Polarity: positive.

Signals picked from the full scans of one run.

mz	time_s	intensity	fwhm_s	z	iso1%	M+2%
526.292	358	3.5e4	3	1	26	9
398.326	358	4.2e4	4	1	23	10
269.643	358	5.0e3	1	-	-	-
303.648	359	2.5e4	3	2	32	-
500.272	360	2.0e4	3	1	23	-
258.623	360	1.9e4	3	2	26	-
516.240	360	1.4e4	3	1	23	-
337.272	360	1.4e4	4	1	21	-
460.282	360	1.1e4	3	1	26	-
524.272	360	7.4e3	3	1	25	-
478.516	360	6.0e3	2	-	-	-
350.315	360	5.5e3	3	-	-	-
591.323	360	4.8e3	3	-	-	-
473.198	360	2.6e4	3	1	20	-
479.186	360	1.1e4	3	-	-	-
457.399	360	1.1e4	3	1	30	-
497.196	360	9.3e3	3	1	26	-
455.185	360	9.0e3	3	1	23	-
518.291	360	9.9e3	3	2	63	-
659.248	360	9.8e3	6	-	-	-
361.272	360	7.8e3	4	1	26	-
215.922	361	3.8e4	2	-	-	-
101.950	361	1.3e4	1	-	-	-
188.918	361	1.1e4	2	-	-	-
151.033	361	9.9e3	1	-	-	-
231.907	361	9.7e3	10	-	-	-
273.957	361	5.5e3	2	-	-	-
603.292	361	1.7e4	5	-	-	-
643.276	361	1.2e4	4	1	34	-
530.291	361	6.6e3	3	2	47	-
558.294	361	3.9e4	2	1	21	8
321.624	361	3.7e4	4	2	36	-
542.558	361	3.5e4	2	-	-	-
483.247	361	2.9e4	3	1	23	-
621.285	361	2.9e4	3	1	22	-
627.294	361	2.0e4	3	-	-	-
551.311	361	1.8e4	2	2	59	-
459.355	361	1.7e4	3	-	-	-
628.294	361	1.5e4	3	1	24	-
313.634	361	1.5e4	4	2	41	-
521.985	361	1.4e4	3	-	-	-
544.577	361	1.1e4	2	-	-	-
184.072	361	1.1e4	2	-	-	-
588.313	361	1.1e4	3	1	45	-
550.301	361	9.9e3	3	-	-	-
319.192	361	8.9e3	4	1	18	-
240.099	361	8.4e3	4	-	-	-
281.645	361	8.1e3	4	-	-	-
531.322	361	7.9e3	2	2	83	-
589.792	361	7.1e3	3	-	-	-
582.296	361	7.0e3	3	-	-	-
283.657	361	6.5e3	3	-	-	-
581.799	361	5.8e3	2	1	25	-
333.621	361	5.5e3	4	2	40	-
626.271	361	5.3e3	4	-	-	-
308.622	361	4.9e3	4	-	-	-
279.092	362	1.1e4	46	-	-	-
319.196	362	8.3e3	3	1	19	-
283.661	362	6.3e3	3	-	-	-
372.526	362	5.9e3	3	3	69	-
327.079	362	5.4e3	4	-	-	-
279.951	362	5.1e3	3	-	-	-
436.283	363	1.2e4	5	-	-	-
330.335	365	1.3e4	3	1	21	-
239.966	365	7.5e3	14	-	-	-
448.343	365	2.6e4	3	1	28	-
184.002	366	1.1e4	6	-	-	-
255.945	366	9.2e3	6	-	-	-
466.293	366	1.1e4	3	1	22	-
61.008	366	8.1e3	110	-	-	-
501.302	366	7.5e3	2	-	-	-
332.328	367	9.0e3	2	1	29	-
235.169	367	1.7e4	3	-	-	-
272.933	367	7.4e3	8	-	-	-
530.317	368	9.2e3	3	1	26	-
280.146	368	8.9e3	2	-	-	-
91.504	368	5.3e3	50	-	-	-
273.646	368	2.0e4	3	2	28	-
141.000	368	1.2e4	124	-	-	-
376.330	368	1.1e4	3	1	26	-
528.308	368	7.6e3	3	1	28	-
369.351	368	2.3e4	56	-	-	-
363.288	368	5.2e3	5	-	-	-
454.291	369	3.5e4	2	1	19	-
286.310	369	1.1e4	3	1	16	-
476.277	369	5.5e3	2	1	28	-
313.272	369	2.6e4	3	1	20	-
246.623	369	7.9e3	3	-	-	-
268.301	369	5.8e3	2	-	-	-
570.355	369	2.6e4	3	1	25	-
546.355	369	1.3e4	3	1	27	-
279.233	370	3.4e4	4	-	-	-
304.653	370	6.9e3	3	2	45	-
782.572	370	5.4e3	2	-	-	-
478.327	370	1.4e4	3	-	-	-
496.744	370	1.2e4	2	-	-	-
276.654	370	1.1e4	4	2	26	-
295.192	370	5.2e3	3	1	22	-
184.072	370	3.2e4	3	-	-	-
309.624	370	2.4e4	3	2	28	-
